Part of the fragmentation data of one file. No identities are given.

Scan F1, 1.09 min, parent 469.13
strong (>30%): 135.04
medium (5-30%): 58.99 67.03 68.34 105.03 366.11 376.18
weak (<5%): 61.44

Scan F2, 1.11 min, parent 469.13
strong (>30%): 469.13
medium (5-30%): 135.04
weak (<5%): 52.12 52.13 61.70 83.70 215.46 227.89 254.06 304.25 333.08 335.09 337.09 469.21

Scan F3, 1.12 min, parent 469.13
strong (>30%): 135.04
medium (5-30%): 55.00 124.45 132.96 185.44 293.55 401.95 469.13

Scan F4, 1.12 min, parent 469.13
strong (>30%): 135.04
medium (5-30%): 50.42 79.11 79.86 91.35 153.83 220.03 251.87 328.32

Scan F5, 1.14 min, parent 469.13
strong (>30%): 50.11 61.94 64.76 135.04 197.49 286.98 305.29 429.93

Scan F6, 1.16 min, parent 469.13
strong (>30%): 52.21 54.10 84.05 95.91 104.16 135.04 220.41 304.26

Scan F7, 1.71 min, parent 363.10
strong (>30%): 65.04 67.60 72.79 77.44 181.14 239.67 275.44 329.96

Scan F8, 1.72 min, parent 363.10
strong (>30%): 50.30 55.66 59.88 64.70 84.97 135.64 161.97 220.03

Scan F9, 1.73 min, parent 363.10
strong (>30%): 363.10
medium (5-30%): 59.76 60.20 64.72 118.87 216.39 257.12 263.03 358.47

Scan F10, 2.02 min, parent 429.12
strong (>30%): 58.79 70.77 73.15 102.10 131.83 142.34 220.04 227.55

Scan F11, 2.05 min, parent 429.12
strong (>30%): 59.60 81.45 118.70 128.66 139.80 142.78 160.74 220.04

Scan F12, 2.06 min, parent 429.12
strong (>30%): 56.55 178.73 319.45

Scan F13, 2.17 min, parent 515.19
strong (>30%): 215.16 215.18 515.19
medium (5-30%): 50.72 51.61 89.93 93.56 94.08 112.96 173.82 229.13 229.16

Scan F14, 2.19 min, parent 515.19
strong (>30%): 64.28 75.21 76.94 101.01 106.54 138.64 215.24 220.04

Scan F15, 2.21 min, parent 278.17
strong (>30%): 109.19 150.81

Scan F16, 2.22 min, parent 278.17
strong (>30%): 278.17
medium (5-30%): 217.60 217.62
weak (<5%): 51.76 78.70 104.58 125.52

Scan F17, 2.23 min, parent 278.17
strong (>30%): 278.17
medium (5-30%): 59.68 60.44 89.12 111.87 126.14 220.05 234.60

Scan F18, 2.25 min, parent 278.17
strong (>30%): 81.40 88.11 109.22 124.39 125.32 166.79 182.07 220.04

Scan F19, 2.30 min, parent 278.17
strong (>30%): 51.60 83.96 87.14 94.29 139.23 161.22 188.11 220.03

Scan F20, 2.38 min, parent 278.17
strong (>30%): 278.17
weak (<5%): 217.61 278.14

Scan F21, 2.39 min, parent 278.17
strong (>30%): 50.01 53.51 89.90 90.82 95.91 99.80 211.38 220.04

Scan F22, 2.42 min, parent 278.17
strong (>30%): 56.89 95.45 109.00 145.88 148.63 180.80 220.04 278.17

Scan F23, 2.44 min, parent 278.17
strong (>30%): 58.96 65.73 67.84 108.38 121.97 124.71 127.36 133.69 145.00 153.81 220.04 278.17

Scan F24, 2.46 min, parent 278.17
strong (>30%): 209.43 220.04

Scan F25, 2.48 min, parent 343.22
strong (>30%): 74.06
medium (5-30%): 56.05 63.11 69.07 81.07 100.05 135.60 196.28 220.05 236.93 310.91

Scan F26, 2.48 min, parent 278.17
strong (>30%): 278.17
weak (<5%): 190.12 278.10

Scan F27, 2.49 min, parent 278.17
strong (>30%): 82.05 83.51 100.59 134.95 137.56 204.95 213.84 220.04

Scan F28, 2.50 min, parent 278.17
strong (>30%): 278.17
weak (<5%): 190.12 278.10 278.24 278.26

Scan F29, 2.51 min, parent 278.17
strong (>30%): 278.17
weak (<5%): 66.00 80.02 85.95 137.97 165.90 190.12 220.02 220.05 222.07

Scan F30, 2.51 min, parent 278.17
strong (>30%): 53.00 65.10 95.36 108.27 118.89 129.48 145.76 220.04 266.68

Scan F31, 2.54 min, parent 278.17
strong (>30%): 90.37 140.40 141.75 152.38 182.60 220.03 220.05 249.67

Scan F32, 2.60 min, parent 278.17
strong (>30%): 95.09 120.08 278.17
weak (<5%): 51.93 63.98 67.05 88.34 94.17 102.63 117.52 127.13 220.03 260.02 260.75

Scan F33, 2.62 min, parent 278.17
strong (>30%): 95.09 120.08
medium (5-30%): 278.17
weak (<5%): 56.32 67.05 118.51 123.08 129.57 167.88 188.14

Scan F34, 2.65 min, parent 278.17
strong (>30%): 95.09 120.08
medium (5-30%): 67.05 103.05
weak (<5%): 51.12 51.66 52.12 81.62 84.64 93.07 123.34 169.97

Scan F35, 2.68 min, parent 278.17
strong (>30%): 278.17
medium (5-30%): 95.09 120.08
weak (<5%): 57.74 66.47 72.80 83.34 123.08 130.09 190.12 217.59 217.61 256.06 260.16

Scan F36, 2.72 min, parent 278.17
strong (>30%): 95.09 278.17
medium (5-30%): 50.37 55.00 68.02 76.97 86.55 88.59 91.25 120.08 169.11 220.04

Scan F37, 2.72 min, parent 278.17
strong (>30%): 95.09
medium (5-30%): 56.70 73.31 99.16 120.08 139.78 148.44 172.12

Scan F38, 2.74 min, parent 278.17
strong (>30%): 95.09 278.17
medium (5-30%): 53.14 88.95 113.54 128.86 202.17 220.04

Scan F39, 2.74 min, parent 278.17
strong (>30%): 74.91 95.09 181.56

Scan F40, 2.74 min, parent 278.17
strong (>30%): 278.17
medium (5-30%): 217.60
weak (<5%): 50.65 52.58 64.65 100.46 102.65 102.98 151.72 258.68 263.32

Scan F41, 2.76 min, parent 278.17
strong (>30%): 56.03 67.25 67.43 97.42 105.82 133.57 199.25 220.03 254.35 263.41 273.16 278.17

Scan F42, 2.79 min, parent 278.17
strong (>30%): 50.56 52.80 107.53 110.94 118.37 133.11 193.64 220.03

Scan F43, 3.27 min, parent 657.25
strong (>30%): 52.66 67.92 108.21 144.38 156.31 220.04 229.93 233.07 349.88

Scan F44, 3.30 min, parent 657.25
strong (>30%): 54.99 81.61 109.11 156.27 220.04 255.48 287.24 439.34

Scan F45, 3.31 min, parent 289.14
strong (>30%): 50.28 60.33 65.98 91.94 92.19 102.88 104.61 117.84 121.41 157.23 220.03 273.97

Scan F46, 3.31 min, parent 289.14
strong (>30%): 81.07 82.23 91.62 107.08 171.68 174.20 204.29 220.03

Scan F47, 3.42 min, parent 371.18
strong (>30%): 60.75 104.64 166.84 220.04 220.62 221.54 224.03 247.92

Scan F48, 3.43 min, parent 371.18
strong (>30%): 371.18
medium (5-30%): 206.09
weak (<5%): 51.02 52.95 216.29 218.78 270.98 304.24 343.19 353.17

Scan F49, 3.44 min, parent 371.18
strong (>30%): 206.09 371.18
medium (5-30%): 343.19 353.17
weak (<5%): 57.94 61.05 66.65 73.90 180.07 220.03 274.19 371.24

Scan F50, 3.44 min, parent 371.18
strong (>30%): 60.61 97.51 191.13 191.77 199.71 220.03 242.75 282.00

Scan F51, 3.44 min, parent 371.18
strong (>30%): 371.18
medium (5-30%): 206.09
weak (<5%): 343.19 353.17 371.29

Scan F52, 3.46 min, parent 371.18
strong (>30%): 58.24 83.14 104.46 134.84 167.60 206.09 325.39 354.08

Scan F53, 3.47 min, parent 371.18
strong (>30%): 371.18
medium (5-30%): 206.09
weak (<5%): 285.11 343.19 353.17 371.07 371.29 371.32

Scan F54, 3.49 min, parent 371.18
strong (>30%): 371.18
medium (5-30%): 206.09
weak (<5%): 343.19 353.17 371.07 371.10 371.27 371.30

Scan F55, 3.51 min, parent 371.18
strong (>30%): 371.18
medium (5-30%): 206.09
weak (<5%): 343.19 353.17 371.29

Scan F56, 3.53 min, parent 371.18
strong (>30%): 62.99 76.12 113.77 120.18 170.83 206.10 220.05 251.16 320.06

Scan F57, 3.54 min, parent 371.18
strong (>30%): 371.18
medium (5-30%): 206.09
weak (<5%): 216.29 343.19 353.17

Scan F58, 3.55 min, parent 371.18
strong (>30%): 206.09 371.18
medium (5-30%): 220.04 353.17
weak (<5%): 53.53 70.08 115.05 125.16 139.19 223.84 278.90

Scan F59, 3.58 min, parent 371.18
strong (>30%): 206.09 371.18
medium (5-30%): 52.17 71.46 85.14 113.56 220.04 341.56 343.19

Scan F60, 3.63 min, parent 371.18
strong (>30%): 371.18
medium (5-30%): 353.17
weak (<5%): 206.09 371.30
